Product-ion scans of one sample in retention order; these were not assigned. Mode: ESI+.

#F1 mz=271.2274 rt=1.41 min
Product m/z;RA
271.2295;100
127.0915;93
236.1572;40
221.1911;39
128.1092;34
133.1002;30
59.0677;27
197.1278;24
127.1205;20
79.0593;15
187.1383;12
123.0801;10

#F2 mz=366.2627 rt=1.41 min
Product m/z;RA
332.3306;100
88.1136;99
240.2685;14
366.2585;12
349.2969;10
195.1216;7
271.1564;6

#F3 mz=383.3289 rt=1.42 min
Product m/z;RA
332.3321;100
383.3280;37
301.1393;16
366.2611;13
349.2975;13
195.1222;9
240.2664;8
119.0839;7
366.3332;5

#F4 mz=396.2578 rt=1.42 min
Product m/z;RA
332.3304;100
383.3334;84
301.1446;30
366.2662;19
383.2236;16
396.2605;15
240.2694;13
383.2667;12
349.2974;9
101.0584;7
195.1291;6
307.2575;6
383.2852;5
332.2090;5
271.1461;5
379.2097;5
147.1165;5
366.3393;5

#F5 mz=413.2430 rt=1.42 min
Product m/z;RA
383.3319;100
332.3325;78
410.3536;77
239.1512;72
393.3224;51
59.0627;46
396.2709;44
410.2784;40
396.3486;38
410.2502;37
301.1423;34
307.2644;16
240.2714;16
366.1569;15
383.2209;13
133.0647;13
119.0865;12
133.0852;11

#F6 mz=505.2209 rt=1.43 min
Product m/z;RA
413.2679;100
332.3286;89
410.3453;74
413.3291;74
59.0631;70
393.3224;61
239.1470;61
383.3226;44
383.3432;36
396.2555;33
396.3389;31
301.1433;30
396.3544;29
410.2597;26
413.2430;23
366.2640;22
203.1219;21
177.1207;18

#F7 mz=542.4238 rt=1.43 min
Product m/z;RA
542.4317;100
413.2622;71
505.2319;59
383.3299;45
393.3254;34
332.3373;27
396.3406;25
413.3222;22
396.2600;21
410.2763;18
413.2324;17
332.3214;17
215.1311;17
301.1405;16
505.3277;16
133.0891;16
383.2303;16
410.3542;15

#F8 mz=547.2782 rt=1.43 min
Product m/z;RA
529.3758;100
184.0731;81
547.2800;58
403.2301;31
530.3730;28
542.4402;28
59.0629;25
291.2334;25
413.2664;23
247.2067;18
542.2073;17
133.0863;15
119.0848;14
177.1132;14
542.4132;13
505.2197;12
383.3281;12
404.2289;11

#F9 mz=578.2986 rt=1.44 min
Product m/z;RA
547.2711;100
546.4010;59
547.3942;38
564.3004;31
529.3732;24
564.1895;23
561.2833;16
542.4261;12
530.3745;12
279.1234;11
413.1964;11
546.3460;10
119.0856;10
133.0666;9
547.3528;6
184.0745;5
451.1577;5
291.2336;5

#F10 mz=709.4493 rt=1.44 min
Product m/z;RA
600.4688;100
709.4509;40
415.2543;32

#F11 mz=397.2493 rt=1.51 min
Product m/z;RA
314.3406;100
377.1674;31
361.1763;20
59.0632;16
133.0637;8
308.2712;6
292.9873;5
159.1167;5
189.1268;4

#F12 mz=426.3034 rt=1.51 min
Product m/z;RA
314.3418;100
377.1673;45
361.1786;35
397.2474;19
85.0297;16
397.3510;11
88.1121;9
397.1884;8
409.2708;7
397.3254;7
377.2282;5
133.0652;5
377.2933;5
297.2454;5
101.0585;5
308.2651;4
397.2776;4

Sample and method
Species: Mus musculus
Sample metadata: material: retinal tissue; method: QTOF positive mode; sex: female; genotype: ABCA1/ABCG1 double knockout, macrophage specific (LysM Cre); time: 1 year old
Study: Metabolomics Workbench ST000681 - GNPS - Retinal tissue knockout to study efflux of cholesterol (AGCA1/G1 double KO - TY and LysM cre)
Keywords: Metabolomics Workbench, ST000681, MS analysis
